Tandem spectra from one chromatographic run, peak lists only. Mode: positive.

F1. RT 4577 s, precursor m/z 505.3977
237.1949, 5; 364.3206, 5; 411.3763, 8; 417.4338, 9; 420.3676, 5; 445.3315, 30; 446.3171, 7; 447.3300, 20; 459.5013, 7; 463.4201, 6; 469.3242, 9; 487.5021, 100; 488.3942, 23; 497.0730, 24

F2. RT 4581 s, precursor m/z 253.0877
123.0842, 5; 138.0837, 11; 165.0407, 5; 169.0369, 10; 178.1700, 5; 179.1356, 5; 192.9789, 59; 195.0164, 34; 196.1338, 17; 207.2274, 5; 210.9919, 100; 217.1921, 12; 235.1713, 90; 236.1553, 18

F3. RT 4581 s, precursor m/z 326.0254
222.9936, 9; 223.9781, 14; 224.9787, 75; 248.9734, 4; 266.0057, 40; 266.9892, 100

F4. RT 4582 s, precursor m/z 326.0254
211.1611, 5; 251.2332, 5; 264.9354, 18; 265.9961, 100; 267.0263, 41; 268.0562, 6; 280.2781, 6; 283.1298, 7; 284.0896, 5; 290.2601, 6; 291.2512, 6; 307.2795, 47; 308.2399, 66; 309.2485, 18

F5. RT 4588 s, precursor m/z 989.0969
577.6603, 20; 603.6539, 31; 605.6839, 28; 661.7408, 12; 687.7668, 41; 689.6794, 100; 715.7742, 14; 904.5461, 23; 929.8303, 26; 930.7537, 19; 945.5007, 12; 970.9181, 74; 972.2000, 82; 980.3887, 18

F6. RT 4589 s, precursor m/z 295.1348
123.0874, 7; 137.1088, 5; 179.0551, 7; 181.0647, 5; 221.2441, 6; 235.1336, 24; 237.1977, 18; 239.2762, 4; 249.2298, 9; 253.2518, 9; 259.2455, 9; 276.3470, 10; 277.2389, 100; 278.2212, 12

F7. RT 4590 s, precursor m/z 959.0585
111.1154, 2; 352.3943, 11; 392.7335, 2; 480.8842, 2; 556.7420, 2; 632.6998, 5; 633.7072, 2; 646.7214, 59; 647.7265, 18; 650.7161, 6; 651.7194, 3; 941.0505, 21; 942.0493, 12; 959.0615, 100

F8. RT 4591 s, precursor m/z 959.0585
576.6721, 16; 603.5688, 11; 631.8002, 9; 646.9908, 12; 659.7599, 26; 685.7945, 11; 796.8753, 10; 835.6660, 10; 898.9988, 15; 899.9135, 29; 901.0112, 49; 923.3572, 10; 941.1183, 84; 942.0864, 100

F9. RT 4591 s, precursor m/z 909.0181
146.9818, 4; 184.0730, 100; 283.0177, 11; 286.9889, 5; 400.9970, 5; 603.5378, 3; 604.5311, 4; 605.5540, 4; 607.5583, 4; 625.5136, 6; 627.5284, 6; 674.9497, 10; 764.8597, 4; 850.9670, 4

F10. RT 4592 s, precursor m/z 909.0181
607.6606, 17; 625.6126, 20; 626.7807, 7; 627.6312, 29; 635.8028, 8; 649.6508, 13; 823.7482, 12; 824.8099, 16; 848.7527, 8; 849.8011, 25; 851.0623, 100; 851.8233, 7; 890.8715, 14; 891.8460, 21

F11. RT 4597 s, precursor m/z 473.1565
100.1108, 3; 103.0748, 10; 116.9676, 8; 165.1663, 3; 195.0358, 100; 207.0989, 3; 211.0933, 3; 237.0828, 61; 253.1401, 5; 325.1628, 4; 361.1564, 30; 399.1991, 3; 417.2188, 80; 455.2518, 4

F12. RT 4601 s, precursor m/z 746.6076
184.0115, 100; 386.3590, 7; 463.3805, 4; 547.4183, 4; 605.6759, 69; 623.7237, 5; 661.4267, 4; 686.7274, 9; 687.7622, 4; 688.8218, 4; 703.5710, 52; 704.5577, 7; 728.6389, 24; 729.6337, 8

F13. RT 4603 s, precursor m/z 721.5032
184.0730, 100; 185.0766, 10; 356.3891, 4

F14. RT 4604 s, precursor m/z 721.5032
183.9903, 62; 356.4100, 49; 591.5649, 12; 597.6847, 24; 619.4952, 10; 636.4272, 16; 645.5175, 13; 647.6266, 15; 661.4913, 49; 663.6140, 25; 685.6329, 18; 702.9094, 55; 703.6614, 100; 704.5741, 24

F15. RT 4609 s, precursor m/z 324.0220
222.9763, 28; 264.0028, 43; 264.9867, 100

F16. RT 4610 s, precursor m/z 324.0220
179.1086, 10; 262.2903, 9; 263.1980, 8; 264.1016, 54; 264.9983, 35; 266.1557, 16; 280.2677, 9; 281.2100, 8; 282.2565, 10; 287.2562, 12; 288.3367, 13; 305.2442, 54; 306.2424, 100; 307.2290, 39

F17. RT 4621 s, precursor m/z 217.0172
113.9919, 7; 115.0518, 8; 133.1420, 3; 155.1211, 20; 157.0479, 100; 158.0274, 8; 161.0871, 3; 171.1311, 5; 173.1027, 28; 175.0957, 6; 176.0221, 4; 180.1046, 3; 189.2165, 5; 199.1492, 28

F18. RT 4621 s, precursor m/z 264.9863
95.0851, 3; 221.9924, 14; 222.9764, 100; 223.9780, 35; 224.9790, 6; 241.9878, 3; 247.2417, 6; 247.9714, 4; 251.9833, 2; 264.9863, 71

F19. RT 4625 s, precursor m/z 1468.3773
490.4614, 32; 529.6129, 26; 875.4270, 40; 1142.4736, 24; 1185.7295, 28; 1213.7938, 25; 1216.4425, 26; 1268.1620, 23; 1302.2771, 32; 1399.5105, 26; 1405.7971, 29; 1410.4513, 30; 1450.2413, 100; 1451.4021, 43

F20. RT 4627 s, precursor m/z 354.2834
103.0077, 100; 175.1387, 58; 266.8875, 5; 294.2171, 7; 295.1841, 5; 296.2894, 4; 318.3239, 2; 319.3829, 4; 336.3198, 33; 337.2762, 31

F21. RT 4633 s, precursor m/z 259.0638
59.0815, 7; 147.1117, 13; 157.0840, 17; 177.1815, 15; 182.9198, 8; 196.2035, 12; 199.1789, 45; 201.2095, 32; 203.2082, 10; 216.2102, 10; 217.0700, 72; 223.2349, 10; 241.1669, 100; 242.1942, 27

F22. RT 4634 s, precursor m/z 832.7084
183.9427, 100; 184.8611, 3; 355.0992, 6; 535.4940, 3; 561.5873, 5; 747.6747, 5; 770.8140, 3; 772.5480, 9; 773.6786, 19; 774.8281, 6; 788.3339, 3; 796.6522, 3; 814.7248, 24; 815.7416, 12

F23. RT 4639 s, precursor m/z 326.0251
222.9937, 4; 223.9782, 6; 224.9788, 32; 265.0051, 3; 266.0056, 41; 266.9893, 100

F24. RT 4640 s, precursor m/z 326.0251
180.9858, 4; 252.2362, 5; 263.2870, 6; 265.2502, 11; 266.0467, 100; 267.1190, 26; 268.1879, 9; 269.2089, 5; 280.2906, 5; 290.3432, 7; 291.2746, 6; 307.2885, 31; 308.2572, 47; 309.2520, 15

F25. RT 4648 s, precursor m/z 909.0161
146.9819, 10; 184.0732, 100; 283.0177, 10; 400.9971, 12; 603.5336, 4; 605.5589, 3; 607.5654, 7; 625.5165, 5; 626.5230, 4; 627.5411, 6; 656.9388, 5; 674.9427, 14; 849.6583, 4; 850.9593, 7

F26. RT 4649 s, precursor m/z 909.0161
607.6719, 10; 608.6833, 5; 625.6692, 20; 626.6231, 15; 627.6283, 23; 635.7218, 6; 649.7168, 10; 823.7609, 12; 824.7094, 16; 848.8887, 7; 849.7828, 38; 851.0058, 100; 890.8466, 14; 891.8801, 14

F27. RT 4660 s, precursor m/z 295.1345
138.0004, 43; 162.0004, 22; 178.9729, 23; 179.0267, 100; 181.0847, 14; 193.0317, 16; 207.0992, 20; 221.1166, 16; 235.1293, 14; 237.0213, 19; 237.1081, 15; 277.1361, 19; 277.1642, 14; 277.2044, 32

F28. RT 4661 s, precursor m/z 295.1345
123.1156, 10; 139.0254, 6; 179.0508, 16; 221.0489, 13; 225.2170, 7; 235.1233, 34; 236.0270, 9; 237.1417, 30; 249.1315, 10; 253.0694, 15; 259.2741, 10; 267.0848, 9; 277.2572, 100; 278.2440, 13

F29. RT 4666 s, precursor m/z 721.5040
184.0863, 78; 547.2042, 22; 566.7573, 38; 567.8710, 36; 576.7789, 40; 590.8527, 24; 597.6254, 46; 636.3118, 23; 661.5359, 70; 662.9153, 38; 663.7203, 29; 702.8260, 27; 703.6678, 100; 704.6017, 59

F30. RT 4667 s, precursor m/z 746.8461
164.0084, 2; 184.0731, 88; 605.4894, 3; 703.4656, 6; 746.8459, 100

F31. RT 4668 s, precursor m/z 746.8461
183.9821, 100; 386.3102, 8; 463.2897, 5; 547.3790, 5; 605.6136, 76; 606.6063, 8; 649.6849, 10; 686.7487, 8; 687.5933, 5; 689.2413, 8; 703.5231, 59; 704.5610, 26; 728.7464, 27; 729.7283, 9

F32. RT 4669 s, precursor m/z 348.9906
191.2083, 7; 261.2821, 10; 267.0031, 11; 288.2072, 10; 289.1971, 21; 291.2733, 15; 305.2633, 17; 307.2376, 12; 313.2384, 11; 321.6809, 8; 330.3683, 18; 331.3386, 100; 332.3188, 12; 340.1662, 9

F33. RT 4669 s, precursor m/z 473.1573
103.0751, 9; 109.1017, 5; 116.9676, 12; 117.9189, 3; 181.0829, 4; 195.0358, 95; 209.0780, 4; 211.0926, 3; 221.9193, 3; 237.0827, 60; 255.1189, 4; 304.3309, 3; 361.1564, 27; 417.2183, 100

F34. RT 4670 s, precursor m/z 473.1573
195.0721, 10; 237.0544, 100; 330.7128, 3; 388.2350, 4; 399.2642, 4; 412.4947, 3; 413.3744, 11; 414.3611, 3; 415.2360, 14; 416.1960, 3; 417.3848, 76; 428.9240, 3; 455.4535, 31; 456.3648, 5

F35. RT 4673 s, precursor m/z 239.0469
116.9678, 39; 117.9711, 17; 138.0003, 49; 156.0109, 5; 162.0002, 23; 179.0268, 85; 180.0108, 4; 180.9948, 36; 182.1538, 10; 195.0360, 43; 196.0394, 100; 196.1693, 4; 197.0403, 52; 221.2011, 4

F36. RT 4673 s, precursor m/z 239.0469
124.1658, 3; 133.0230, 7; 138.0479, 4; 178.1325, 7; 179.0020, 100; 181.0668, 5; 182.1818, 13; 193.2285, 4; 195.0374, 33; 196.0297, 68; 197.0264, 32; 203.1851, 2; 221.1721, 33; 222.1531, 7

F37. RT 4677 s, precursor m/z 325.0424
181.0710, 12; 193.1886, 7; 233.1983, 7; 247.2388, 7; 264.1863, 10; 265.0659, 100; 266.0134, 38; 267.1476, 35; 279.2060, 7; 283.1994, 12; 289.2666, 16; 306.3133, 26; 307.2493, 94; 308.2840, 7

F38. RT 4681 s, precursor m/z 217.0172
59.0686, 16; 115.1361, 8; 128.9807, 4; 135.1138, 2; 155.0845, 21; 157.0814, 100; 158.0060, 5; 159.0573, 3; 173.1518, 36; 174.1436, 3; 175.1256, 8; 176.0020, 3; 189.2285, 4; 199.0500, 32

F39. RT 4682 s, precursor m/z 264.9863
123.1355, 8; 135.1273, 6; 137.1298, 6; 149.0573, 7; 151.1439, 6; 169.1083, 6; 177.1328, 5; 195.1948, 6; 205.0476, 10; 206.1000, 6; 207.1414, 9; 223.2014, 6; 246.2510, 15; 247.2263, 100

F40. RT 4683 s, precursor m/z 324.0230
179.0272, 3; 222.9766, 18; 238.9995, 3; 264.0031, 42; 264.9869, 100

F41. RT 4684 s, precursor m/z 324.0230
179.0221, 14; 180.1142, 16; 208.2175, 8; 221.1555, 7; 235.1343, 8; 239.1186, 12; 264.0899, 55; 265.0368, 47; 266.1432, 21; 278.3040, 7; 287.2247, 7; 305.2891, 50; 306.2569, 100; 307.2801, 37

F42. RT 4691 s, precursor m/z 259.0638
156.9247, 37; 158.9848, 10; 176.9943, 17; 199.0984, 27; 201.0797, 9; 214.1337, 7; 215.0586, 10; 216.2273, 13; 217.0014, 81; 223.1312, 9; 231.1129, 14; 240.1650, 24; 241.1944, 100; 242.1989, 27

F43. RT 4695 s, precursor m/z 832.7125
183.9540, 100; 300.3147, 37; 355.1720, 5; 561.6151, 6; 575.7509, 5; 594.6154, 5; 747.4940, 8; 772.5620, 6; 773.5613, 18; 774.5296, 11; 775.3474, 5; 789.8356, 4; 814.7612, 23; 815.7045, 16

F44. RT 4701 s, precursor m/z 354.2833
102.9888, 100; 164.0389, 3; 175.0406, 64; 266.2107, 2; 270.0348, 2; 294.1655, 8; 295.0619, 6; 296.1837, 6; 310.2410, 3; 312.1716, 4; 318.2177, 3; 319.0894, 3; 336.2836, 28; 337.2273, 34

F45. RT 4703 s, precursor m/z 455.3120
267.2231, 11; 315.2398, 18; 325.2404, 17; 329.2549, 13; 359.0491, 11; 370.1799, 19; 371.1755, 17; 373.1499, 25; 381.3453, 13; 395.2431, 50; 396.1891, 15; 397.2751, 25; 437.3108, 100; 438.3481, 20

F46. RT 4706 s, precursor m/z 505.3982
417.3763, 10; 420.1278, 12; 421.0872, 12; 423.1029, 8; 443.4808, 7; 445.3202, 28; 446.3117, 9; 447.3210, 27; 469.5161, 12; 473.3606, 6; 487.4173, 100; 488.3705, 25; 489.2850, 6; 497.0628, 21

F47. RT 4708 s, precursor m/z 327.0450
98.9838, 11; 141.9963, 3; 153.0700, 2; 163.0346, 2; 174.9913, 2; 183.0231, 4; 223.9946, 33; 224.9787, 56; 233.0359, 6; 249.9737, 16; 266.0056, 15; 266.9860, 100; 267.0099, 27; 267.9926, 8

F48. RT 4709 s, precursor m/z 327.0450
137.0698, 6; 183.1282, 4; 197.0811, 7; 250.9993, 31; 253.2779, 8; 266.2643, 6; 267.0160, 100; 268.2108, 5; 269.0651, 6; 284.3014, 5; 285.2701, 11; 308.3041, 11; 309.3120, 29; 310.2393, 9

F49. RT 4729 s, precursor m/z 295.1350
123.0838, 6; 179.0104, 18; 207.1396, 9; 221.1852, 7; 233.1546, 6; 235.1541, 19; 236.2173, 7; 237.1855, 20; 249.2270, 9; 253.2592, 7; 259.2785, 13; 267.2556, 9; 277.1549, 100; 278.1943, 20

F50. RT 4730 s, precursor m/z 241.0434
149.1245, 4; 167.1825, 3; 179.2124, 2; 180.0836, 3; 181.0230, 100; 181.9958, 37; 183.1074, 5; 195.2220, 4; 198.1247, 2; 199.1073, 11; 205.1819, 7; 213.2290, 3; 223.1667, 35; 224.1669, 4

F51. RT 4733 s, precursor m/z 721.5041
184.0472, 43; 579.2859, 11; 597.5992, 23; 637.2381, 20; 639.3250, 12; 661.5562, 84; 662.9316, 44; 663.6754, 21; 675.6800, 10; 679.7584, 12; 686.3397, 16; 702.7832, 26; 703.8574, 100; 704.7249, 33

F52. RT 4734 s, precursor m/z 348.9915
104.9918, 66; 109.1013, 70; 115.0487, 31; 121.1013, 49; 123.1170, 50; 137.0964, 45; 149.1324, 41; 164.9349, 38; 179.0266, 56; 184.9853, 100; 228.1398, 31; 288.9840, 71; 303.3082, 35; 331.2546, 53

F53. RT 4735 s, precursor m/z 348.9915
123.0303, 9; 211.1996, 8; 247.1667, 7; 261.2513, 16; 265.1796, 7; 287.3503, 10; 289.2164, 35; 291.2174, 22; 303.2980, 8; 305.3500, 10; 307.2240, 8; 313.3014, 15; 331.3894, 100; 332.3077, 14

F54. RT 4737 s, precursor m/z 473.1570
95.0851, 5; 103.0750, 8; 104.9917, 6; 116.9680, 18; 172.0002, 4; 195.0359, 100; 209.0775, 4; 237.0828, 27; 273.9756, 4; 296.9433, 5; 305.0942, 10; 361.1564, 51; 399.2046, 5; 417.2184, 66

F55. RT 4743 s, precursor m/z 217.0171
59.0734, 10; 111.0319, 3; 114.1128, 3; 139.0598, 5; 147.1124, 3; 155.1125, 32; 157.0716, 100; 158.0046, 12; 162.0068, 3; 173.0606, 27; 175.0347, 5; 175.9684, 10; 189.2292, 4; 199.1582, 36

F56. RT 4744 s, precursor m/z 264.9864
95.1153, 6; 123.0595, 7; 135.0334, 5; 151.1444, 7; 180.9938, 5; 191.2334, 6; 205.0426, 11; 207.0353, 10; 219.1737, 7; 222.2183, 5; 223.1819, 7; 246.1974, 16; 247.2070, 100; 248.0039, 6

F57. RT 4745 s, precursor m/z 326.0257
123.0169, 5; 238.2040, 6; 251.2274, 6; 263.2869, 6; 265.2173, 14; 265.9877, 100; 267.0014, 32; 283.1233, 6; 284.1783, 5; 289.3432, 5; 291.2695, 5; 307.2536, 23; 308.2215, 49; 309.2805, 8

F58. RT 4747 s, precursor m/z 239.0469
116.9679, 42; 117.9712, 18; 138.0004, 49; 156.0114, 3; 162.0004, 25; 179.0269, 84; 180.0107, 4; 180.9949, 32; 182.1539, 9; 195.0360, 47; 196.0395, 100; 196.1695, 4; 197.0405, 53; 222.1853, 4

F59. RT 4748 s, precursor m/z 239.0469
133.0386, 4; 164.2056, 2; 178.0995, 3; 179.0010, 100; 179.8890, 4; 181.1944, 4; 182.1569, 9; 193.1345, 3; 195.0531, 24; 196.0528, 54; 197.0309, 37; 203.1298, 4; 221.2032, 34; 222.1984, 8

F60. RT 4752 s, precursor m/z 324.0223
179.0268, 3; 222.9765, 18; 239.0001, 2; 264.0031, 43; 264.9868, 100

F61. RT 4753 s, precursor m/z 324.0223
178.9501, 32; 180.0219, 16; 191.1897, 8; 209.0035, 8; 235.1568, 12; 239.0075, 23; 262.2481, 13; 263.3195, 22; 264.0379, 59; 264.9900, 60; 266.1018, 28; 305.3409, 59; 306.2052, 100; 307.1859, 24

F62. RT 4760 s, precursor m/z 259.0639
156.9479, 43; 175.1586, 13; 177.0518, 19; 185.1313, 12; 198.1902, 11; 199.0652, 31; 200.0461, 20; 204.9206, 13; 213.1386, 11; 217.0678, 100; 230.1635, 10; 240.1736, 17; 241.1885, 60; 242.1242, 34

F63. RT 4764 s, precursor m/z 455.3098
315.2060, 32; 325.1951, 24; 329.1869, 22; 359.1042, 16; 367.2685, 28; 370.1136, 28; 371.1591, 32; 373.1115, 39; 395.1429, 84; 397.1921, 45; 419.4159, 15; 437.3269, 100; 438.3625, 31; 446.3586, 18

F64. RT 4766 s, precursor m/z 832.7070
184.0064, 100; 355.1420, 5; 535.5889, 4; 576.7399, 4; 594.6701, 4; 745.7064, 5; 747.0053, 4; 747.7272, 8; 772.6635, 10; 773.6383, 22; 774.7685, 9; 775.3821, 4; 814.6960, 20; 815.7384, 8

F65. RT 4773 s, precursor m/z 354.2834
102.9910, 100; 175.0767, 47; 266.2748, 3; 269.0746, 3; 294.1361, 5; 295.0442, 3; 296.1807, 4; 312.0941, 3; 336.3152, 20; 337.2756, 28

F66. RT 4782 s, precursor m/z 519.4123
387.2929, 7; 389.3175, 6; 433.9543, 14; 434.9773, 15; 445.4039, 12; 457.7577, 8; 459.3672, 26; 460.3087, 9; 461.2252, 33; 475.4226, 10; 477.1567, 7; 483.8476, 12; 501.4952, 100; 502.3947, 27

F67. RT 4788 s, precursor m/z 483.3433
329.1685, 37; 343.2976, 18; 351.2444, 15; 398.1713, 17; 399.2542, 14; 401.0712, 24; 409.2876, 16; 423.2727, 40; 424.2826, 15; 425.3058, 41; 464.5464, 22; 465.4158, 100; 466.3663, 41; 475.0421, 33

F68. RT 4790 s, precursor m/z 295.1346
123.0923, 8; 179.0542, 12; 207.2252, 9; 221.2048, 8; 233.2716, 7; 235.1330, 21; 237.1546, 34; 239.2076, 6; 249.2311, 8; 253.2036, 9; 259.2856, 10; 267.2343, 8; 277.2990, 100; 278.2283, 10

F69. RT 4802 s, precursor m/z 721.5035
183.9632, 67; 636.2389, 24; 637.1376, 25; 639.4061, 20; 647.5172, 17; 661.5885, 61; 662.6101, 21; 663.5742, 25; 664.1921, 17; 679.6387, 16; 685.7394, 27; 702.8943, 44; 703.7039, 100; 704.7136, 53

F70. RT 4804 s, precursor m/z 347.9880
177.1220, 5; 179.1044, 5; 233.1643, 11; 266.9730, 9; 273.0397, 8; 289.2478, 28; 291.2053, 21; 303.2316, 5; 305.0010, 9; 307.1509, 9; 313.3085, 8; 330.2947, 10; 331.2621, 100; 332.2926, 10

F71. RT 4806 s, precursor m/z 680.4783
595.3380, 20; 595.9876, 12; 607.5906, 10; 619.7906, 10; 620.6510, 43; 622.1024, 48; 623.0811, 22; 624.4695, 53; 636.5943, 15; 645.0516, 15; 650.7895, 9; 661.9589, 40; 662.5728, 100; 663.4045, 72

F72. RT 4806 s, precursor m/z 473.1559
103.0754, 5; 104.9920, 6; 116.8719, 3; 116.9678, 19; 123.0408, 4; 161.1359, 4; 195.0359, 100; 217.0181, 3; 237.0827, 30; 296.9436, 6; 305.0930, 12; 341.1686, 4; 361.1565, 53; 417.2184, 63

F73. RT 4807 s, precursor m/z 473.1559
194.9476, 10; 237.0130, 100; 313.1876, 3; 385.2824, 4; 388.2059, 8; 391.1285, 3; 399.0898, 3; 413.1761, 12; 415.1744, 12; 417.2368, 92; 443.3167, 3; 454.5119, 9; 455.4144, 23; 456.2951, 11

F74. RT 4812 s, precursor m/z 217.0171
59.0390, 10; 114.1069, 6; 115.1275, 6; 154.9922, 39; 157.0194, 100; 157.9388, 16; 159.1589, 5; 173.0842, 33; 175.0319, 22; 175.9909, 7; 189.2050, 5; 198.2523, 6; 199.0987, 55; 200.0290, 4

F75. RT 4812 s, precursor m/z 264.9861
221.9924, 9; 222.9765, 100; 223.9780, 32; 224.9787, 5; 247.2417, 4; 247.9722, 3; 264.9866, 82

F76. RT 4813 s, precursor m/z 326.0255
98.9838, 10; 141.9961, 2; 153.0702, 2; 183.0218, 2; 223.9946, 29; 224.9788, 56; 233.0360, 5; 249.9743, 16; 251.0461, 2; 266.0052, 14; 266.9862, 100; 267.0102, 24; 267.9933, 8

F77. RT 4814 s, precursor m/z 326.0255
133.0709, 8; 137.1241, 6; 183.0497, 6; 197.1516, 16; 245.0238, 7; 251.0738, 30; 253.2512, 9; 267.0403, 100; 269.2296, 8; 285.1910, 7; 291.2778, 5; 308.2932, 7; 309.2756, 25; 310.3275, 7

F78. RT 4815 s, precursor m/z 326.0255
222.9935, 7; 223.9779, 15; 224.9786, 74; 248.9729, 2; 265.0042, 3; 266.0056, 38; 266.9890, 100

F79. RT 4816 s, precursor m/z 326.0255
181.0447, 5; 233.2707, 5; 241.1116, 6; 252.1545, 8; 265.2290, 19; 266.0026, 100; 267.0105, 28; 268.2762, 10; 280.1625, 7; 284.1678, 9; 290.3411, 8; 307.3496, 35; 308.1974, 41; 309.2346, 23

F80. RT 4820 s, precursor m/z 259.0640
156.0723, 11; 156.9586, 44; 177.0401, 23; 189.0937, 13; 199.1640, 29; 201.1172, 26; 203.1281, 13; 215.2015, 8; 216.0988, 17; 216.9742, 82; 231.0304, 13; 240.2298, 32; 241.0729, 100; 242.1469, 36

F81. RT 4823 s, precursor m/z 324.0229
179.0268, 2; 222.9765, 18; 239.0001, 3; 264.0030, 43; 264.9868, 100

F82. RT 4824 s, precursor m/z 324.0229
179.0815, 20; 180.0979, 13; 221.1945, 9; 235.1756, 14; 239.0422, 18; 263.2536, 17; 264.0327, 81; 265.0088, 64; 266.1542, 24; 278.2050, 10; 281.2215, 10; 305.2826, 58; 306.2401, 100; 307.2188, 17

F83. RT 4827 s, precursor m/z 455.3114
209.0594, 14; 309.1360, 14; 315.2049, 25; 329.1807, 28; 367.3015, 14; 370.1628, 18; 371.1714, 22; 373.0548, 33; 381.1980, 17; 395.3167, 45; 396.2807, 14; 397.2263, 38; 437.2254, 100; 438.3551, 26

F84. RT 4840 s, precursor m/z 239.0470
116.9678, 100; 117.9711, 42; 138.0004, 67; 138.9842, 6; 156.0107, 6; 162.0002, 27; 179.0268, 32; 180.0105, 6; 180.9948, 33; 182.1537, 16; 195.0359, 33; 196.0394, 75; 196.1695, 6; 197.0406, 40

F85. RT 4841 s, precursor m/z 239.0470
89.1068, 4; 133.0185, 9; 138.1298, 5; 177.2207, 4; 178.0710, 4; 179.0187, 100; 181.0821, 5; 182.1752, 10; 195.0097, 35; 196.0434, 77; 197.0302, 46; 203.1714, 4; 221.2047, 41; 222.2156, 9

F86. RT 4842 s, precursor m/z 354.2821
102.9947, 100; 175.0282, 52; 266.1368, 2; 267.1278, 3; 272.0552, 3; 294.1262, 7; 295.2173, 4; 296.0923, 5; 297.0893, 2; 326.1659, 2; 336.2784, 19; 337.2094, 26

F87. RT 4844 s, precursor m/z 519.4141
431.4945, 8; 434.1321, 8; 435.1135, 9; 445.3177, 15; 457.4993, 9; 459.3712, 34; 460.4193, 11; 461.2946, 35; 475.7441, 12; 477.3712, 10; 483.4419, 15; 501.4984, 100; 502.5951, 22; 511.1415, 7

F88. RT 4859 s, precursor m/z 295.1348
137.0164, 7; 157.0634, 6; 178.9230, 14; 181.1000, 5; 193.2172, 6; 207.0756, 13; 221.1570, 7; 235.0843, 22; 237.0589, 23; 249.2529, 8; 253.1042, 9; 276.2346, 6; 277.1989, 100; 278.1740, 20

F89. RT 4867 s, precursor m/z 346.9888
123.0534, 11; 186.9195, 20; 245.1809, 14; 262.2455, 11; 265.1180, 22; 287.2370, 24; 289.1578, 41; 291.0810, 13; 299.3404, 11; 301.2102, 14; 305.1173, 29; 319.3844, 10; 329.3564, 100; 330.2446, 21

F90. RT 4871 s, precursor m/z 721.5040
183.9537, 74; 580.6785, 27; 597.5466, 27; 636.3990, 41; 637.1740, 44; 639.3014, 37; 660.8191, 43; 661.5128, 100; 663.4943, 51; 677.5203, 26; 686.0456, 26; 702.7612, 57; 703.6383, 92; 704.5830, 47

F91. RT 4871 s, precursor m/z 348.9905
104.9916, 60; 152.0010, 23; 153.8181, 20; 184.1420, 25; 184.9856, 61; 192.1736, 25; 247.1086, 21; 276.2256, 21; 288.9820, 100; 289.1393, 26; 316.2336, 26; 331.2757, 30

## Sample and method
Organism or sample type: Homo sapiens
Acquired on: LTQ Orbitrap Velos
Material: Calu-3 2B4 cells
Method: lipidomics, positive mode
Treatment: icMERS-CoV infection
Time: 7 hours
Title: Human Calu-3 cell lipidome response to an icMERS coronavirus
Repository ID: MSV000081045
